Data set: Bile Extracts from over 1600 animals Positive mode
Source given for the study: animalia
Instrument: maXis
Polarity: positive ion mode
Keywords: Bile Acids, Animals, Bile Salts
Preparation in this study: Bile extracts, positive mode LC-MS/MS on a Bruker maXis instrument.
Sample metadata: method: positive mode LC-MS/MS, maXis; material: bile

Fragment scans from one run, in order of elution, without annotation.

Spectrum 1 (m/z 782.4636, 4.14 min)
337.2518 221
462.2664 921
463.2665 227
464.2649 66
480.2760 999
481.2794 280
482.2779 87
498.2869 348
499.2898 104
516.2987 161
517.3030 51
520.2689 145
538.2815 491
539.2823 123

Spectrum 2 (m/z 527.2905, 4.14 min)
126.0243 213
148.0060 827
227.1461 172
319.2409 218
337.2516 533
413.2652 345
462.2653 999
463.2647 241
480.2733 310
481.2797 170
484.2471 409
502.2620 275
520.2708 756
521.2761 240

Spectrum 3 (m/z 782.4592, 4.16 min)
337.2508 272
338.2559 60
462.2647 916
463.2680 280
464.2648 64
480.2758 999
481.2810 290
482.2840 75
498.2859 328
499.2908 100
516.2964 202
520.2679 172
538.2789 607
539.2879 163

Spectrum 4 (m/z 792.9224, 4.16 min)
337.2534 247
462.2659 999
463.2707 335
464.2618 72
480.2776 878
481.2792 296
482.2740 85
498.2900 199
499.2986 84
500.2137 129
516.2974 80
520.2718 69
538.2867 267
539.2843 73

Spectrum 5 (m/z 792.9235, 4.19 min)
337.2517 252
338.2589 95
462.2663 999
463.2708 297
464.2603 99
480.2766 951
481.2857 229
498.2856 252
499.2917 75
500.2176 173
501.2195 91
516.3026 114
520.2665 74
538.2755 265

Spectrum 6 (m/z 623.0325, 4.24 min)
289.9438 89
331.9520 125
351.9600 93
393.9690 243
413.9755 145
415.9715 151
455.9874 230
457.9831 63
475.9946 228
477.9893 390
540.0057 985
541.0081 121
558.0182 344
623.0319 999

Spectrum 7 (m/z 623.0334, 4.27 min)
289.9424 55
331.9526 119
351.9580 86
393.9699 237
413.9784 145
415.9720 142
455.9870 223
457.9825 55
475.9940 232
477.9897 373
540.0059 999
541.0076 136
558.0177 330
623.0312 998

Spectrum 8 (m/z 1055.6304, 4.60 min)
377.2844 201
464.2818 476
465.2839 162
482.2932 126
500.3039 85
502.2971 999
503.3008 359
504.3094 551
505.3134 151
520.3083 564
521.3118 167
522.3231 852
523.3229 296
538.3182 137

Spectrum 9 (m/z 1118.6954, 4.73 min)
379.2987 41
504.3126 363
505.3161 130
506.3147 43
520.3083 43
522.3228 999
523.3259 351
524.3246 117
540.3315 65
1115.6881 46
1116.6949 31

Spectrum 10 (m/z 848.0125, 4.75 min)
379.3005 45
504.3123 439
505.3154 153
520.3058 48
522.3240 999
523.3268 323
524.3243 111
540.3339 92
544.3055 52
562.3178 152
563.3231 53
575.3708 52
580.3275 361
581.3318 142

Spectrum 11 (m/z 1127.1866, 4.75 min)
504.3138 167
520.3102 52
522.3235 999
523.3277 297
524.3254 104
540.3343 167
541.3348 47
562.3195 44
575.3709 103
580.3265 343
581.3281 117
1115.6875 171
1116.6978 121
1117.6931 61

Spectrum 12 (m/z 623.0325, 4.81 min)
289.9435 62
331.9533 89
351.9614 74
393.9706 215
413.9757 124
415.9714 122
455.9871 211
457.9838 63
475.9948 227
477.9897 363
540.0060 941
541.0105 126
558.0193 319
623.0320 999

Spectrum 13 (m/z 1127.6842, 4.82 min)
504.3120 146
505.3156 47
522.3237 999
523.3269 311
524.3276 92
540.3366 162
541.3400 48
558.3447 42
575.3709 139
580.3290 283
581.3318 113
1115.6868 174
1116.6956 112
1117.6967 57

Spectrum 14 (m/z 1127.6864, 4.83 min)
504.3142 165
505.3184 58
522.3239 999
523.3262 313
524.3260 89
540.3356 162
541.3407 59
562.3176 40
575.3706 157
580.3279 346
581.3301 105
1115.6914 174
1116.6989 114
1117.6934 50

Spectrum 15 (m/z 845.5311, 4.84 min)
379.2971 35
504.3138 378
505.3165 116
506.3161 39
520.3044 38
522.3238 999
523.3267 305
524.3261 86
540.3337 77
544.3060 33
562.3154 114
575.3713 51
580.3262 283
581.3316 84

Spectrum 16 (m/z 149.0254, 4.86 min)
111.0438 105
112.0478 37
121.0327 999
122.0324 102
149.0244 682

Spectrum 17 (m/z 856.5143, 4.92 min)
379.2948 69
504.3164 358
505.3200 129
522.2318 68
522.3251 999
523.3306 312
524.3281 113
540.3330 104
562.3170 344
563.3199 76
575.3641 88
580.3278 684
581.3376 215
582.3317 108

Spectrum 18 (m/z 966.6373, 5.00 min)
355.2618 36
373.2714 100
374.2732 35
379.2971 107
380.3001 42
502.2972 119
504.3122 736
505.3143 238
506.3163 90
520.3085 158
521.3112 54
522.3232 999
523.3245 327
524.3248 108

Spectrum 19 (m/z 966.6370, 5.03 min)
373.2729 124
374.2774 49
379.2967 174
502.2996 183
503.3058 48
504.3128 826
505.3146 230
506.3032 108
520.3088 190
521.3102 60
522.3227 999
523.3240 321
524.3270 121
560.2626 54

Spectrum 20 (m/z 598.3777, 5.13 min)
122.0295 174
130.0513 323
164.0397 333
199.1493 158
213.1629 158
251.1805 197
253.1963 250
255.2108 262
271.2049 170
363.3033 589
381.3129 999
382.3213 286
544.3416 330
545.3353 168

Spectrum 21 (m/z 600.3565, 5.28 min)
126.0219 272
145.1039 288
159.1180 364
171.1191 163
185.1325 156
213.1649 218
227.1833 169
241.1952 145
250.1106 308
253.1971 287
379.2962 596
380.2988 176
504.3148 999
505.3199 257

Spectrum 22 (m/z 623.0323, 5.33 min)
289.9457 72
331.9501 93
351.9591 86
393.9706 189
413.9775 146
415.9717 167
455.9871 196
457.9834 72
475.9941 234
477.9903 378
540.0056 999
541.0096 97
558.0169 314
623.0316 902

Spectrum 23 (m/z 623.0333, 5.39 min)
289.9414 76
331.9560 91
351.9567 84
393.9692 205
413.9774 150
415.9705 127
455.9889 208
457.9828 89
475.9911 212
477.9900 401
540.0067 986
541.0063 114
558.0164 329
623.0320 999

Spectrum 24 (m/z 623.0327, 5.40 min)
289.9432 77
331.9537 94
351.9607 82
393.9720 234
413.9756 149
415.9721 118
455.9866 165
457.9862 66
475.9939 212
477.9922 371
540.0053 999
541.0089 103
558.0159 349
623.0306 989

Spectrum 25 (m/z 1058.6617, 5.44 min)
401.3434 47
441.3324 51
459.3434 367
460.3471 127
463.2896 39
481.2954 153
482.2962 56
506.3279 999
507.3338 309
508.3218 66
524.3357 84
525.3373 35
539.3040 124
540.3049 50

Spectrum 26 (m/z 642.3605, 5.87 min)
122.0626 114
140.0724 86
152.0716 100
170.0840 61
188.0931 383
206.1011 99
220.0376 100
276.0621 40
294.0745 110
339.2863 999
340.2915 284
540.3007 95
558.3167 224
559.3265 46

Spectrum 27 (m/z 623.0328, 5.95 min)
269.9360 86
331.9561 110
351.9556 76
393.9699 239
413.9741 136
415.9700 134
455.9902 212
457.9865 82
475.9927 228
477.9913 440
540.0065 999
541.0085 115
558.0156 311
623.0318 985

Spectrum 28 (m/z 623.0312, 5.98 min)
289.9434 83
331.9506 104
351.9562 89
393.9699 223
413.9747 153
415.9750 170
455.9891 183
457.9828 65
475.9944 241
477.9888 461
540.0043 999
541.0098 156
558.0173 311
623.0332 942

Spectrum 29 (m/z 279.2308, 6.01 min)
95.0883 895
104.1099 547
105.0727 277
107.0876 391
109.1053 863
121.1045 348
135.1182 254
145.1035 269
149.0180 258
184.0740 999
190.9671 698
216.9765 613
228.9830 560
244.0335 294

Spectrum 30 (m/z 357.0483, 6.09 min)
97.0126 122
105.0752 168
106.0802 218
213.1504 108
268.9763 165
285.0078 169
324.9299 137
324.9879 455
325.9845 250
340.3520 556
341.0135 196
342.9953 999
343.9964 361
344.9886 243

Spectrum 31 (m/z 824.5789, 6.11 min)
104.1092 216
443.2521 36
445.2672 876
446.2082 31
446.2720 218
502.3286 31
504.3394 999
505.3439 275
506.3484 47

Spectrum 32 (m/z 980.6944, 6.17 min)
104.1090 192
359.2136 33
445.2731 34
471.2799 351
472.2814 83
482.3485 59
504.3378 91
530.2488 61
530.3578 999
531.2546 51
531.3610 388
532.3086 31
532.3605 77

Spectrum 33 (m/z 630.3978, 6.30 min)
106.0697 127
122.0614 232
134.0632 149
140.0717 352
152.0729 262
170.0799 183
188.0906 999
206.0978 261
220.0396 655
316.1837 131
455.3116 131
528.3456 294
546.2719 131
546.3556 485

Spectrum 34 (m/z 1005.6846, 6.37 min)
104.1095 145
184.0750 335
482.3528 42
487.2791 46
506.3604 47
524.3692 999
525.3707 284
526.3725 47
546.3508 129

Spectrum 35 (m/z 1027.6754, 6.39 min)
104.1105 372
105.1154 38
184.0705 63
487.2813 407
488.2778 73
504.2827 40
504.3431 78
508.3764 89
524.3688 248
525.3698 53
546.2064 61
546.3493 999
547.3603 268
548.3658 84

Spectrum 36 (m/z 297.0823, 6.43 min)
131.0815 67
183.1426 90
225.0447 257
227.0307 134
246.9967 80
247.0165 73
265.0166 114
266.9644 91
267.0002 433
267.9993 184
281.0511 114
283.0289 999
284.0320 320
285.0290 67

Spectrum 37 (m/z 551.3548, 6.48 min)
104.1105 21
171.0663 8
184.0748 138
185.0753 11
195.0004 10
199.0942 10
207.9948 11
287.1482 8
341.2996 14
342.3091 12
461.2587 14
465.2372 10
489.2907 11
551.3544 999

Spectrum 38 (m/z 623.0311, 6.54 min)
289.9402 73
331.9515 98
351.9604 113
393.9706 201
413.9787 129
415.9699 115
455.9850 183
457.9785 82
475.9935 267
477.9899 366
540.0055 955
541.0119 156
558.0137 367
623.0329 999

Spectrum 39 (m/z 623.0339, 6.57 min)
289.9434 70
331.9506 101
351.9491 71
393.9598 173
413.9740 138
415.9690 103
455.9840 213
457.9824 97
475.9944 240
477.9873 408
540.0048 999
541.0087 91
558.0146 328
623.0311 759

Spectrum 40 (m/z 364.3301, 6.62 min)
95.0808 13
107.0929 18
112.0744 15
126.0685 109
139.0758 82
140.0822 41
145.0901 14
251.0084 16
294.3102 78
336.3358 28
337.3491 14
362.2345 15
362.3124 35
364.3304 999

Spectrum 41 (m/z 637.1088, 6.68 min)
104.1113 49
285.0084 45
310.2148 43
334.9240 38
459.2517 46
477.2267 42
478.9783 50
495.2395 40
520.3015 41
614.2875 67
637.1005 999

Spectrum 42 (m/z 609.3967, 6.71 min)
122.0601 46
142.0527 44
151.0666 72
152.0713 103
165.0923 231
184.0702 85
243.1222 63
291.0921 64
341.3000 53
414.2732 51
506.2802 53
592.3076 74
606.2438 44
609.4001 999

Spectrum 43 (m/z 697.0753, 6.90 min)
109.0983 32
169.1049 34
212.0805 34
317.1793 42
343.1872 78
358.2448 41
361.1986 61
401.2744 37
471.0471 37
536.9761 55
538.9807 31
580.3031 37
695.1143 58
697.0740 999

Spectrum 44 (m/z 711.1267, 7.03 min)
124.9897 58
130.0530 52
161.0303 53
224.0715 52
244.1043 53
299.0641 84
371.0835 62
420.9756 57
501.9513 55
608.9940 69
709.1727 86
711.1248 999

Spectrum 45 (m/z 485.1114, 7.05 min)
104.1118 19
184.0745 46
223.0627 31
224.0648 19
225.0452 67
226.0444 35
227.0410 60
228.0291 25
299.0613 36
300.0663 26
301.0605 52
319.1090 16
375.1734 19
485.1091 999

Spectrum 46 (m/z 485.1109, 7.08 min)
104.1097 31
184.0695 67
224.0597 35
225.0453 83
226.0458 37
227.0419 80
263.0470 36
285.0117 33
299.0602 41
300.0626 32
301.0613 68
319.1126 76
375.1673 56
485.1108 999

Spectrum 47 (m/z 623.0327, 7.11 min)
289.9457 95
331.9453 91
393.9693 223
413.9786 177
415.9688 177
455.9791 153
475.9941 199
477.9897 397
540.0059 999
541.0088 90
558.0185 326
620.1180 97
621.1124 99
623.0316 953

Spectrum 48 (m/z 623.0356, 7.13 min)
287.9475 79
331.9483 140
351.9591 82
353.9521 81
393.9697 294
413.9793 191
415.9729 147
455.9819 211
475.9959 208
477.9886 337
540.0062 999
541.0037 142
558.0197 357
623.0322 959

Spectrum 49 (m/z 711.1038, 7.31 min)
184.0737 753
219.1712 385
239.0846 420
257.0954 350
349.2099 999
350.2132 515
353.2499 497
360.0186 368
385.2818 679
419.9929 355
461.2727 402
485.1119 363
583.3832 385
709.1060 532

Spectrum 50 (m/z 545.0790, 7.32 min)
104.1093 75
105.0734 59
146.9856 69
147.1268 39
161.1145 59
217.1975 38
369.3503 163
370.3476 46
420.9923 70
465.2220 52
487.2251 46
487.2794 140
488.2657 41
545.0767 999

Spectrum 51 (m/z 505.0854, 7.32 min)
149.0484 84
167.0568 550
168.0587 60
225.0447 55
344.9766 46
400.9769 250
401.9801 120
402.9637 257
403.9673 56
404.9507 37
418.9925 999
419.9934 314
420.9888 238
421.9911 57

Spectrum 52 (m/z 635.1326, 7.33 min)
114.0698 33
223.0621 35
224.0637 36
225.0522 39
299.0646 83
301.0557 113
325.2130 37
337.2093 52
354.9939 36
478.9580 53
482.9650 32
633.1700 698
633.4478 41
635.1298 999

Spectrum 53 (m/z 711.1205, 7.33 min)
184.0755 232
196.0476 230
219.1606 221
308.2232 382
325.2146 448
349.2102 999
350.2111 274
369.2085 299
385.1013 221
475.0114 224
493.0291 241
709.0848 274
709.1371 277
709.3518 221

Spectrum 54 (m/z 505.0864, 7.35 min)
104.1029 95
149.0360 99
167.0583 623
168.0628 128
184.0735 92
299.0698 70
400.9832 275
401.9832 100
402.9670 253
404.9497 70
418.9972 999
419.9923 453
420.9963 277
445.2557 84

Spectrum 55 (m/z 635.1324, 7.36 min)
163.1486 54
167.0345 50
225.0673 73
264.2684 49
299.0630 79
349.1656 56
362.9305 52
459.3338 72
534.9645 51
633.0922 53
633.1622 320
633.3002 57
633.3846 57
635.1296 999

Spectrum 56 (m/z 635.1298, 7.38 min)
223.0649 49
225.0098 37
225.0406 36
283.0404 28
299.0558 30
300.0470 31
325.1945 37
337.9615 28
351.2117 49
355.0661 28
633.0670 42
633.1454 46
633.1775 56
635.1285 999

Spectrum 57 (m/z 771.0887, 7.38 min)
146.9834 136
167.0607 52
168.0684 50
184.0710 223
226.9460 46
276.1981 41
300.0624 70
339.2807 48
454.1334 45
485.0613 44
596.9514 50
769.0628 58
769.1212 80
771.0891 999

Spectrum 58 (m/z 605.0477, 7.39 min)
199.0184 238
325.2112 353
326.2232 65
427.3490 362
428.3479 172
445.3264 116
445.3714 173
480.9500 55
550.9924 53
551.0369 73
602.3033 60
602.3489 60
603.3773 290
605.0410 999

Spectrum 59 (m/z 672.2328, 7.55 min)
146.9843 26
184.0726 34
223.0658 35
276.1991 22
299.0462 16
327.2204 49
328.2215 22
359.0236 19
488.4458 18
534.9468 25
534.9823 17
602.3094 18
612.4385 22
672.2290 999

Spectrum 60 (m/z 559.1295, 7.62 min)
223.0623 24
224.0622 15
225.0485 34
226.0465 19
227.0416 25
285.0067 16
286.0105 12
287.0056 17
299.0630 18
300.0612 13
301.0602 23
357.0674 26
358.0652 16
559.1298 999

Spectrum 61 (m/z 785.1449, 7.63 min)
104.1138 13
157.0910 14
163.1160 17
167.0612 23
184.0738 347
276.1965 23
296.9345 16
300.0544 20
420.9913 19
478.9558 14
725.5439 17
783.0146 14
783.1874 16
785.1470 999

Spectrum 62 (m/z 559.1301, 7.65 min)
223.0631 31
224.0691 23
225.0461 45
226.0472 21
227.0400 44
286.0088 21
287.0077 39
299.0610 28
300.0596 21
301.0629 47
302.0620 21
355.0717 18
357.0687 36
559.1291 999

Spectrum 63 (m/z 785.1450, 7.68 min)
167.0542 15
184.0730 168
185.0793 24
204.0887 13
225.0415 22
239.0931 19
276.1871 74
277.2005 20
327.2281 16
356.0795 13
420.9979 14
491.0492 17
783.1521 13
785.1489 999

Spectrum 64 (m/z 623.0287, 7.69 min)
289.9446 90
331.9573 117
351.9553 95
393.9730 213
413.9641 132
415.9727 146
455.9856 207
457.9873 94
475.9943 282
477.9894 335
540.0040 999
541.0100 105
558.0153 276
623.0302 878

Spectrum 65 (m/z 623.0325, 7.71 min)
289.9430 93
331.9530 117
351.9606 103
393.9699 280
413.9741 193
415.9783 163
455.9844 189
457.9852 141
475.9955 236
477.9855 416
540.0079 979
541.0104 113
558.0182 356
623.0314 999

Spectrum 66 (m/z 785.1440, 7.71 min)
140.0744 53
158.9635 49
167.0563 47
184.0756 999
205.0692 41
276.1398 43
276.2000 61
277.1885 51
327.2030 42
381.2946 97
398.3699 53
418.0016 66
454.2734 41
783.1682 78

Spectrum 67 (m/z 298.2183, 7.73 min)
114.0007 55
115.0089 31
180.1771 19
200.1148 15
214.1241 30
228.1389 26
236.2420 15
242.1604 41
243.1627 22
256.1625 28
270.1801 19
270.2281 17
283.0357 22
298.2201 999

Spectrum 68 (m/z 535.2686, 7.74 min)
223.0657 65
225.0460 149
285.0067 87
299.0616 158
303.0246 68
355.0736 101
435.2516 91
447.2048 77
507.2711 135
508.2421 107
509.2487 62
509.3002 95
510.2947 57
535.2702 999

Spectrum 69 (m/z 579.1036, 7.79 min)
149.0489 222
167.0578 999
168.0574 224
169.0544 162
184.0759 318
225.0444 157
239.0993 270
299.0615 210
359.0226 131
418.9988 181
420.0002 155
458.9566 81
475.0037 205
476.0005 98

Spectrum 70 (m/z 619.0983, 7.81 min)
289.9387 94
351.9614 113
391.9749 88
393.9731 244
413.9743 141
415.9691 215
455.9806 190
475.9938 308
477.9869 399
540.0072 999
541.0165 142
558.0143 453
617.4036 110
619.0977 817

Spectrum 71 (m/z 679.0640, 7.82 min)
167.0566 49
174.0781 47
184.0708 47
200.9499 124
216.9316 72
262.1350 40
409.3336 40
536.9599 74
537.9698 46
538.4949 41
538.9576 42
539.9761 51
619.0969 157
679.0638 999

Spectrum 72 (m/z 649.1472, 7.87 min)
135.0070 61
149.1350 72
184.0488 56
184.0691 153
200.9575 93
299.0674 86
312.1056 59
361.3097 54
647.1802 75
649.1462 999

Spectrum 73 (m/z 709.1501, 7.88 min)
125.0061 55
184.0725 468
185.0811 71
186.0852 48
187.1571 53
200.9460 138
222.9781 44
269.2282 58
504.3482 46
707.1764 323
709.1422 999

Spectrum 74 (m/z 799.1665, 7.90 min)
140.0776 31
167.0600 45
184.0753 999
185.0777 60
200.9578 32
226.0392 34
264.2695 56
286.9857 32
339.1901 33
371.0659 38
418.9884 40
484.4213 32
561.2515 35
799.1626 272

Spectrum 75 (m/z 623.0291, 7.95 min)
289.9465 95
331.9545 172
351.9606 104
393.9692 270
413.9761 184
415.9764 153
455.9841 192
475.9948 314
477.9892 340
540.0055 999
541.0150 154
558.0175 306
621.0911 175
623.0319 998

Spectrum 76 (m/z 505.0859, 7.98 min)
147.0629 55
149.0467 135
167.0572 501
168.0508 68
225.0491 62
285.0117 45
400.9836 279
401.9900 70
402.9659 183
403.9658 65
418.9932 999
419.9980 303
420.9936 188
445.2661 175

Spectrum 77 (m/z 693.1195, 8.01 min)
167.0597 22
184.0695 48
223.0616 27
225.0465 23
239.0902 22
329.2452 40
419.0035 24
420.9789 25
514.4628 56
690.5837 24
691.2534 22
691.4639 38
691.5191 79
693.1180 999

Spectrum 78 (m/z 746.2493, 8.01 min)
184.0507 30
184.0752 202
185.0833 26
276.1776 17
298.1695 19
299.0677 36
415.0372 38
417.0463 29
418.9951 20
474.9974 20
534.9813 30
608.9343 17
679.0783 36
746.2484 999

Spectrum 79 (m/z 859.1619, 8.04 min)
146.9799 24
167.0392 33
167.0596 28
184.0772 55
226.9701 26
239.0931 34
276.2023 32
341.0501 27
415.0237 26
420.9796 30
489.0674 30
661.4287 24
857.1937 24
859.1655 999

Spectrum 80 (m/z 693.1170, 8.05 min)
165.0615 48
184.0668 34
299.0720 38
301.0634 55
355.2611 46
391.3166 33
480.9614 37
560.2524 52
638.4192 43
638.4566 57
691.0903 52
691.4839 37
691.5288 55
693.1166 999

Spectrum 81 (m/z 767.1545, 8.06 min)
184.0766 39
225.0427 27
239.0921 25
386.0583 24
411.0950 48
415.0417 32
417.0391 26
418.9909 47
475.9789 21
492.0475 23
551.0237 22
610.9930 30
765.1200 23
767.1602 999

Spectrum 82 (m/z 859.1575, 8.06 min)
184.0705 165
200.9495 55
240.0853 61
300.0675 66
355.0688 55
355.2612 60
356.0797 69
374.1046 52
415.0493 61
857.0527 69
857.1370 76
857.1907 89
859.1580 999

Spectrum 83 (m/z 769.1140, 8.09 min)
184.0766 101
226.9525 123
242.8382 65
276.2000 63
329.2423 110
355.2602 63
417.0408 52
490.0498 67
491.0742 56
493.0367 52
709.5178 53
767.0025 81
767.1559 517
769.1047 999

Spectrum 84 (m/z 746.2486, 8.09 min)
167.0593 161
184.0759 999
200.9596 122
223.0620 160
225.0530 84
226.0458 80
299.0620 74
300.0613 102
418.9906 161
419.9973 106
488.2816 80
489.0489 75
679.0179 81
746.2526 799

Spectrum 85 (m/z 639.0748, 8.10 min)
167.0549 387
168.0607 80
272.2000 112
344.9613 89
534.9368 125
534.9766 247
535.9657 84
536.9673 170
552.9809 170
635.1163 85
635.1725 110
636.0242 97
636.1440 999
637.1528 953

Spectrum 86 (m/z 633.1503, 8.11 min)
167.0584 9
223.0641 14
225.0600 13
226.0471 10
285.0118 12
299.0622 19
300.0609 14
301.0613 13
355.0690 18
356.0673 22
357.0670 23
358.0665 11
361.0264 13
633.1494 999

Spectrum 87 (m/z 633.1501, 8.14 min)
223.0662 15
225.0609 19
285.0113 17
286.0086 12
287.0158 9
299.0639 27
300.0607 9
301.0614 18
303.0184 9
329.2350 11
355.0675 12
356.0741 19
357.0709 24
633.1486 999

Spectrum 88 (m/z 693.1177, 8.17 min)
114.0737 12
216.9247 12
359.0326 12
413.2619 18
418.9482 12
420.9787 15
476.9580 12
478.0055 16
514.4650 14
552.5318 20
553.5511 21
633.1586 18
691.1599 12
693.1163 999

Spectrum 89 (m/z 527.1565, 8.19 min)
109.1047 23
167.0564 25
169.0554 24
184.0356 25
184.0735 200
185.0745 40
341.2797 25
341.3060 29
361.0162 32
362.0323 28
363.0059 42
366.7435 24
524.3399 32
527.1562 999

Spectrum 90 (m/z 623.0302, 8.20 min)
245.9382 84
309.9510 87
331.9486 108
393.9710 227
413.9785 143
415.9698 159
455.9878 164
475.9969 235
477.9901 466
540.0060 897
541.0109 127
558.0136 270
559.0106 80
623.0317 999

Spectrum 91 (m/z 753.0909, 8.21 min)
149.0495 56
220.9277 35
359.2313 34
610.9608 36
693.0761 34
694.1096 51
751.5330 80
753.0919 999
